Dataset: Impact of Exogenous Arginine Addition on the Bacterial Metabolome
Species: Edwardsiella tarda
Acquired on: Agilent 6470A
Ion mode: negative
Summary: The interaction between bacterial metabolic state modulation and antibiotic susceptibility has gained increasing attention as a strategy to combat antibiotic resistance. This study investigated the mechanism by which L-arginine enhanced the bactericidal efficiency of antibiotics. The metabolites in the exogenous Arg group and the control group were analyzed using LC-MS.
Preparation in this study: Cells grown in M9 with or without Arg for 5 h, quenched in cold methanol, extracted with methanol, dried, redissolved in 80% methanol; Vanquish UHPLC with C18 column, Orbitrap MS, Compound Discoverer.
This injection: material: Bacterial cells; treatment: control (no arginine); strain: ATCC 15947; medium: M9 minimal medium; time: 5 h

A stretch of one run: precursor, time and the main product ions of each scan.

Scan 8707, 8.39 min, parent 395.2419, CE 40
59.0126[85] | 78.9577[24] | 110.9838[11] | 135.0654[9] | 217.9869[46] | 225.1853[69] | 226.1889[51] | 227.1979[100] | 277.1798[15] | 395.2456[51]

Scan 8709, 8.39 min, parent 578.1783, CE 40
78.9578[27] | 100.9320[29] | 102.9554[5] | 115.9194[100] | 116.9273[5] | 130.9429[74] | 152.9951[38] | 217.8344[43] | 227.2005[11] | 253.2168[7]

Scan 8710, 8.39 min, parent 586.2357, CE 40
78.9579[17] | 140.0103[5] | 152.9946[15] | 196.0376[11] | 218.2241[11] | 227.2010[100] | 253.2168[23] | 424.2465[40] | 450.2635[10] | 518.2499[3]

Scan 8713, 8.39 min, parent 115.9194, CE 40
99.9246[33] | 100.9246[2] | 115.9197[100]

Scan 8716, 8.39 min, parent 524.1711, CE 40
78.9578[100] | 115.9195[16] | 141.9590[18] | 152.9947[71] | 178.8833[18] | 179.8912[21] | 196.8941[36] | 227.2010[39] | 488.1513[16] | 524.1721[82]

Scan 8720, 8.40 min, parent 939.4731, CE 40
78.9578[16] | 140.0102[4] | 196.0370[8] | 214.0481[3] | 227.2011[100] | 228.2048[3] | 424.2465[54] | 492.2324[8] | 871.4857[7]

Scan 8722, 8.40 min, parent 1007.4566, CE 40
78.9577[16] | 140.0101[5] | 152.9950[6] | 196.0372[10] | 227.2010[100] | 228.2048[5] | 424.1806[2] | 424.2462[48] | 492.2332[20] | 871.4796[6]

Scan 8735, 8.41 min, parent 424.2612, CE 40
78.9578[14] | 140.0106[4] | 196.0373[9] | 227.2015[100] | 228.2044[4]

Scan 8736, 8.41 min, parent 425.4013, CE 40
78.9578[16] | 140.0107[5] | 196.0373[9] | 197.0407[3] | 227.2013[41] | 228.2048[100] | 229.2076[4]

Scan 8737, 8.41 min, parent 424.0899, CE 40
78.9578[16] | 140.0107[5] | 196.0373[8] | 227.2014[100]

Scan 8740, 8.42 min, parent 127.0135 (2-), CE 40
53.7223[7] | 54.1981[8] | 72.0245[8] | 127.0135[76] | 134.1883[8] | 218.0016[100]

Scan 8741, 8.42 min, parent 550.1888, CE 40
78.9578[100] | 99.9249[15] | 152.9948[90] | 179.8915[24] | 196.8942[41] | 227.2018[40] | 253.2167[47] | 482.2067[20] | 490.1457[15] | 550.1871[87]

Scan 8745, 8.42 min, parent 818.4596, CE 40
76.9612[8] | 78.9579[16] | 218.1996[97] | 225.1861[30] | 227.2010[100] | 253.2794[12] | 284.0536[10] | 370.2204[11] | 393.2056[25] | 424.2468[89]

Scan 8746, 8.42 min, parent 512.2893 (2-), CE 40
78.9578[30] | 152.9949[46] | 218.1581[9] | 218.2016[12] | 218.2074[16] | 218.3016[20] | 218.3244[54] | 218.3463[13] | 267.2328[100] | 512.2892[42]

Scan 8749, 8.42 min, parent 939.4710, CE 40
78.9579[15] | 140.0105[4] | 196.0374[8] | 227.2011[100] | 227.2212[2] | 228.2040[4] | 424.2464[59] | 425.2521[3] | 492.2330[10] | 871.4758[7]

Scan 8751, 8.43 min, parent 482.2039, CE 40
78.9577[61] | 96.9686[4] | 140.0107[4] | 152.9948[100] | 227.2010[59] | 228.2041[6] | 381.2041[30] | 424.2476[22] | 425.2533[4] | 482.2008[7]

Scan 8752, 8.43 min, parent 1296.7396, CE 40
140.0106[5] | 196.0370[8] | 214.0479[2] | 227.2010[100] | 228.2041[4] | 424.2466[44] | 871.4844[35] | 872.4839[4]

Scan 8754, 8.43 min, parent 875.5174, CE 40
78.9578[13] | 140.0105[5] | 196.0372[6] | 214.0480[4] | 227.2012[67] | 253.2171[100] | 254.2202[3] | 424.2467[52] | 450.2624[58] | 451.2648[2]

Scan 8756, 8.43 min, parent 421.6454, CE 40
78.9577[22] | 96.9681[5] | 110.9837[6] | 152.9945[24] | 163.0517[3] | 225.1857[23] | 227.2014[13] | 244.9043[3] | 253.2168[100] | 254.2207[15]

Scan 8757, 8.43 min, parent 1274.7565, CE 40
140.0105[3] | 196.0374[7] | 227.2011[98] | 228.2051[3] | 424.2466[100] | 425.2503[4]

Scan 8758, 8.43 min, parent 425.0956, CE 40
78.9578[28] | 140.0106[7] | 152.9948[2] | 196.0372[13] | 197.0406[3] | 214.0479[3] | 227.2013[100] | 228.2047[88]

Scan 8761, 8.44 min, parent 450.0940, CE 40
78.9578[4] | 214.0479[2] | 253.2174[100] | 254.2203[3]

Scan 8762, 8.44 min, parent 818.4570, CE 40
78.9579[14] | 196.0365[16] | 218.7852[15] | 218.8059[39] | 218.8276[35] | 225.1861[34] | 227.2017[100] | 364.8255[11] | 393.2059[32] | 424.2476[73]

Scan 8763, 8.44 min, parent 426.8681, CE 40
78.9578[27] | 80.9620[5] | 140.0107[7] | 196.0375[8] | 197.0411[5] | 198.0415[6] | 227.2011[77] | 228.2045[72] | 229.2072[100] | 230.2097[5]

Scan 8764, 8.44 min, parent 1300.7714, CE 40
140.0102[4] | 196.0370[9] | 217.9383[10] | 217.9645[5] | 227.2009[100] | 253.2169[73] | 424.2463[89] | 425.2481[4] | 450.2620[58] | 451.2642[3]

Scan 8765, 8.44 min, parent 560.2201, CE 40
78.9577[17] | 112.9845[3] | 152.9947[7] | 196.0375[12] | 217.9109[4] | 217.9460[12] | 227.1751[4] | 227.2010[100] | 424.2468[63] | 492.2333[20]

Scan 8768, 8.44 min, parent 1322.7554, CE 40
196.0379[7] | 218.8306[7] | 218.8508[7] | 227.2009[100] | 228.2048[5] | 253.2168[50] | 424.2458[37] | 450.2636[22] | 871.4846[16] | 897.4992[34]

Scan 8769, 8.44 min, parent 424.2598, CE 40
78.9577[11] | 140.0105[4] | 196.0371[8] | 227.2013[100] | 228.2044[3]

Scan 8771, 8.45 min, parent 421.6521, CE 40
78.9578[25] | 96.9685[9] | 152.9950[19] | 167.0107[6] | 218.1318[27] | 218.1583[7] | 225.1852[19] | 227.2007[18] | 253.2170[100] | 254.2207[13]

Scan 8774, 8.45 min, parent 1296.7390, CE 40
140.0102[6] | 196.0370[11] | 218.8134[5] | 218.8350[8] | 227.2010[100] | 228.2042[35] | 424.2471[43] | 425.2506[19] | 871.4805[15] | 872.4830[35]

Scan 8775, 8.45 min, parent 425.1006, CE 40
78.9578[38] | 140.0106[9] | 152.9947[3] | 196.0372[12] | 214.0477[2] | 227.2014[100] | 228.2046[69]

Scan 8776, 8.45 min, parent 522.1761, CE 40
78.9578[90] | 152.9948[100] | 176.8890[13] | 177.8967[18] | 194.8999[21] | 218.1632[41] | 227.2014[26] | 253.2168[54] | 486.1583[10] | 522.1801[56]

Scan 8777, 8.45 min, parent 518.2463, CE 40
78.9578[5] | 218.1272[5] | 218.1629[11] | 218.8145[4] | 218.8344[6] | 218.8549[4] | 253.2170[100] | 254.2206[3] | 450.2626[45] | 450.3300[3]

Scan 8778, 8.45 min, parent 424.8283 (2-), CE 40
78.9578[10] | 140.0105[4] | 196.0371[10] | 214.0476[2] | 227.2013[100] | 228.2045[12]

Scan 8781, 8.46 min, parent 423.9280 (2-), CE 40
78.9578[9] | 140.0106[4] | 196.0372[9] | 227.2014[100]

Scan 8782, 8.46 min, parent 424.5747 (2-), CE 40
78.9578[9] | 140.0106[5] | 196.0371[9] | 227.2014[100] | 228.2041[5]

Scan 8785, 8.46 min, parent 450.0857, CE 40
78.9578[3] | 214.0480[2] | 253.2174[100] | 254.2203[3]

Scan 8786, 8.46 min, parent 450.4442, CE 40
78.9578[3] | 214.0482[2] | 253.2175[100] | 254.2204[8]

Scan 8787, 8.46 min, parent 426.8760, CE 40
78.9578[31] | 80.9619[6] | 140.0106[7] | 196.0372[8] | 197.0408[5] | 198.0422[6] | 227.2012[80] | 228.2046[75] | 229.2073[100] | 230.2096[6]

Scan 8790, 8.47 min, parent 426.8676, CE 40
78.9578[26] | 80.9620[6] | 140.0106[7] | 196.0373[9] | 197.0409[5] | 198.0418[7] | 227.2011[82] | 228.2045[68] | 229.2073[100] | 230.2101[5]

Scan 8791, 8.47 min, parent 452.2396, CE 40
78.9578[7] | 140.0104[3] | 227.2011[8] | 253.2171[63] | 254.2205[64] | 255.2233[100] | 256.2263[2]

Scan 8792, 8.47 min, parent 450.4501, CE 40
78.9578[4] | 214.0477[2] | 253.2175[100] | 254.2203[5]

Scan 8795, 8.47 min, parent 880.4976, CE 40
73.0169[3] | 78.9577[5] | 152.9947[12] | 165.1258[3] | 227.0282[3] | 227.2010[100] | 228.2027[4] | 253.2168[3] | 455.2404[64] | 694.3673[4]

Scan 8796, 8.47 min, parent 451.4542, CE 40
78.9578[5] | 140.0106[2] | 214.0477[2] | 253.2171[36] | 254.2207[100] | 255.2230[4]

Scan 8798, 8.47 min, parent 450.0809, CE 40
78.9578[3] | 253.2173[100] | 254.2205[3]

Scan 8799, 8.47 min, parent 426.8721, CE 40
78.9578[26] | 80.9620[6] | 140.0106[6] | 196.0369[8] | 197.0410[5] | 198.0416[7] | 227.2011[79] | 228.2045[72] | 229.2072[100] | 230.2097[5]

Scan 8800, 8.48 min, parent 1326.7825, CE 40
140.0105[3] | 196.0374[3] | 214.0485[4] | 227.2010[36] | 253.2171[100] | 254.2206[3] | 424.2468[35] | 450.2624[93] | 451.2646[4]

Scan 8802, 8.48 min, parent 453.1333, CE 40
78.9578[9] | 112.9844[5] | 218.7483[4] | 225.1853[3] | 227.2008[4] | 228.2042[7] | 253.2172[43] | 254.2206[100] | 255.2235[73] | 256.2261[55]

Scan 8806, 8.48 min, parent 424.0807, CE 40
78.9578[16] | 140.0107[5] | 196.0372[9] | 218.8351[2] | 227.2014[100]

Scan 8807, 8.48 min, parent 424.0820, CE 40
78.9578[11] | 140.0108[4] | 196.0372[8] | 227.2015[100] | 228.2048[3]

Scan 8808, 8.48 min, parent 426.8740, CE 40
78.9578[24] | 80.9620[5] | 140.0107[7] | 196.0371[9] | 197.0407[5] | 198.0420[6] | 227.2013[80] | 228.2047[69] | 229.2074[100] | 230.2101[7]

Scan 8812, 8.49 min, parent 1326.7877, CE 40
140.0102[3] | 196.0371[4] | 214.0484[3] | 218.8100[3] | 227.2011[34] | 253.2171[100] | 254.2203[4] | 424.2468[35] | 450.2624[89] | 451.2654[4]

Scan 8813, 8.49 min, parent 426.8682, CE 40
78.9578[27] | 80.9621[5] | 140.0107[7] | 196.0374[7] | 197.0410[6] | 198.0420[7] | 227.2013[75] | 228.2048[70] | 229.2074[100] | 230.2093[4]

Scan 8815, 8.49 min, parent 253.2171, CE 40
63.3027[1] | 253.2173[100]

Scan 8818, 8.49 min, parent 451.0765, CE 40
78.9578[6] | 140.0106[3] | 214.0481[3] | 253.2179[100] | 254.2207[36]

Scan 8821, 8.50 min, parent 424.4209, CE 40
78.9578[12] | 140.0105[4] | 196.0372[9] | 227.2013[100] | 228.2045[7]

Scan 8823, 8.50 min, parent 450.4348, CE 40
78.9578[4] | 140.0106[2] | 214.0480[2] | 253.2173[100] | 254.2204[6]

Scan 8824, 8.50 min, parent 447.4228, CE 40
78.9577[70] | 146.9600[59] | 174.9551[84] | 179.0708[21] | 218.7926[33] | 218.8144[100] | 218.8358[32] | 242.9434[42] | 253.2153[25] | 283.0002[17]

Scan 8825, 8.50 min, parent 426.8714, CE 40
78.9578[28] | 80.9620[7] | 140.0105[6] | 196.0371[9] | 197.0404[5] | 198.0419[8] | 227.2011[81] | 228.2045[75] | 229.2072[100] | 230.2096[6]

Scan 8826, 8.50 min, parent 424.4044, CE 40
78.9578[14] | 140.0106[4] | 196.0372[8] | 227.2016[100] | 227.2226[2] | 228.2045[5]

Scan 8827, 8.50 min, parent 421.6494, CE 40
77.1068[4] | 78.9577[24] | 96.9683[9] | 152.9947[22] | 218.8514[13] | 225.1853[16] | 227.2006[11] | 253.2168[100] | 254.2199[11] | 362.9162[4]

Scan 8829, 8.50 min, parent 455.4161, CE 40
78.9578[5] | 152.9947[13] | 227.0317[3] | 227.2014[100] | 228.2046[6]

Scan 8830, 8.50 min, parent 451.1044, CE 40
78.9578[10] | 140.0107[3] | 214.0476[3] | 253.2171[67] | 254.2206[100]

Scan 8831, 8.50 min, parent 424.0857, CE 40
78.9578[14] | 140.0106[4] | 196.0373[9] | 227.2013[100] | 228.2052[2]

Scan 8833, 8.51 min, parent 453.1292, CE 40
78.9578[8] | 112.9843[6] | 140.0105[3] | 216.0518[2] | 227.2015[3] | 228.2043[5] | 253.2170[46] | 254.2205[100] | 255.2232[79] | 256.2259[57]

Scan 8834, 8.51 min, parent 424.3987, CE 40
78.9578[13] | 140.0106[4] | 196.0372[8] | 227.2014[100] | 228.2047[4]

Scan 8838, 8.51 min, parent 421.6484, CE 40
78.9578[27] | 96.9683[10] | 110.9841[6] | 152.9947[22] | 218.8055[5] | 218.8508[14] | 224.8536[6] | 225.1854[12] | 253.2170[100] | 254.2204[12]

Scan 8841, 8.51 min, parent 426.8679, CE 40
78.9578[26] | 80.9621[6] | 140.0106[6] | 196.0372[9] | 197.0407[5] | 198.0416[6] | 227.2011[76] | 228.2045[71] | 229.2073[100] | 230.2097[6]

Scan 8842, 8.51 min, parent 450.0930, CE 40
78.9577[4] | 218.2157[3] | 253.2171[100]

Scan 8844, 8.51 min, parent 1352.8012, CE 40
253.2169[100] | 254.2203[3] | 450.2619[82] | 451.2644[4]

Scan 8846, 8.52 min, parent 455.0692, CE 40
78.9578[6] | 152.9947[15] | 227.0317[3] | 227.2013[100] | 228.2044[2]

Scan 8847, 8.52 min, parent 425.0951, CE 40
78.9578[26] | 140.0107[7] | 152.9950[2] | 196.0373[12] | 197.0410[3] | 214.0477[3] | 227.2013[100] | 228.2046[79]

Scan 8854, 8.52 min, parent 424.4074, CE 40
78.9578[13] | 140.0106[4] | 196.0371[8] | 227.2013[100] | 228.2047[5]

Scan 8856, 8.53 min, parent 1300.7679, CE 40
171.8848[4] | 196.0373[12] | 227.2009[100] | 253.2167[71] | 389.4545[5] | 424.2465[91] | 450.2624[59] | 552.0488[5] | 972.5002[5]

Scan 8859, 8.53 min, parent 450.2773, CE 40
78.9578[3] | 214.0479[2] | 253.2173[100] | 254.2202[3]

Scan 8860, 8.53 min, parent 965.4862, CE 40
78.9578[22] | 140.0102[5] | 196.0375[11] | 227.2010[83] | 253.2169[100] | 424.2475[40] | 450.2617[51] | 492.2358[8] | 518.2488[6] | 897.4989[15]

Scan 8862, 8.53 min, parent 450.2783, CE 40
78.9577[3] | 253.2172[100] | 254.2204[4]

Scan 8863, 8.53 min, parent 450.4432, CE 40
78.9578[3] | 214.0481[2] | 253.2173[100] | 254.2202[6]

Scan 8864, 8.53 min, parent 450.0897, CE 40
78.9577[4] | 214.0481[3] | 253.2171[100]

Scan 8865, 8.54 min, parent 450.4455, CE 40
78.9578[4] | 214.0479[2] | 253.2178[100] | 254.2203[6]

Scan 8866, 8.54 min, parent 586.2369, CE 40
78.9577[7] | 196.0365[4] | 214.0478[3] | 217.8053[3] | 217.8425[4] | 227.2013[5] | 253.2169[100] | 254.2206[3] | 450.2623[49] | 518.2496[14]

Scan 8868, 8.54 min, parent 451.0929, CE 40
78.9577[6] | 140.0106[3] | 214.0481[3] | 253.2171[75] | 254.2204[100]

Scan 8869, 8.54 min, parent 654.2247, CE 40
78.9577[8] | 112.9845[15] | 196.0380[3] | 214.0485[2] | 253.1858[3] | 253.2170[100] | 254.2220[4] | 450.2621[50] | 451.2707[2] | 518.2485[20]

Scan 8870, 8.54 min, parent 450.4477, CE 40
78.9578[5] | 214.0479[3] | 253.2170[38] | 254.2205[100] | 255.2234[4]

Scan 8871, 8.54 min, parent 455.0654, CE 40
78.9578[5] | 152.9947[13] | 227.0322[3] | 227.2013[100]

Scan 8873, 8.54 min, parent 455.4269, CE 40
78.9577[5] | 152.9947[12] | 218.2326[2] | 227.0323[3] | 227.2014[100] | 228.2046[4]

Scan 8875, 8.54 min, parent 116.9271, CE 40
99.9246[18] | 100.9246[4] | 116.9276[100]

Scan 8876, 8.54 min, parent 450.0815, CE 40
78.9578[2] | 214.0476[2] | 253.2172[100] | 254.2198[2]

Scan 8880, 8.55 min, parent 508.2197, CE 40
78.9578[46] | 96.9683[6] | 152.9947[100] | 196.0373[6] | 218.2193[9] | 227.2010[8] | 253.2169[84] | 407.2201[24] | 450.2614[24] | 508.2137[16]

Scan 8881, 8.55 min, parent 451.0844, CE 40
78.9577[5] | 140.0105[3] | 214.0479[3] | 253.2171[100] | 254.2205[88]

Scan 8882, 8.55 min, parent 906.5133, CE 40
78.9577[7] | 152.9951[17] | 224.8643[4] | 227.2010[100] | 299.8471[3] | 455.2408[89] | 455.3150[4] | 485.7794[3] | 524.6259[3] | 876.7067[4]

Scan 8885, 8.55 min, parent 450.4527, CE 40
78.9577[3] | 253.2172[100] | 254.2203[6]

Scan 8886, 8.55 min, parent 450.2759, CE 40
78.9577[4] | 214.0478[2] | 253.2172[100] | 254.2204[4]

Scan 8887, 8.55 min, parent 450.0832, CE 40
78.9578[3] | 214.0479[2] | 218.1349[3] | 253.2172[100] | 254.2201[2]

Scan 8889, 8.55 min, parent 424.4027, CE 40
78.9577[12] | 140.0108[4] | 196.0371[8] | 227.2013[100] | 228.2045[5]

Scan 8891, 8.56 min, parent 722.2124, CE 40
78.9578[7] | 112.9844[28] | 180.9716[3] | 196.0383[3] | 253.2169[100] | 450.2610[31] | 518.2478[32]

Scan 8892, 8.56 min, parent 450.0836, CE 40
78.9578[6] | 140.0105[3] | 214.0478[4] | 253.2171[100] | 254.2205[96]

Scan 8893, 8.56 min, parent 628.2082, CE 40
78.9577[20] | 112.9843[14] | 140.0101[5] | 152.9946[7] | 196.0373[13] | 217.7624[5] | 227.2010[100] | 424.2466[63] | 425.2495[5] | 492.2319[26]

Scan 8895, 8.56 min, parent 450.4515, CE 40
78.9577[4] | 214.0477[2] | 253.2173[100] | 254.2202[8]

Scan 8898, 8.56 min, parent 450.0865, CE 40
78.9578[3] | 214.0477[3] | 253.2172[100] | 254.2201[2]
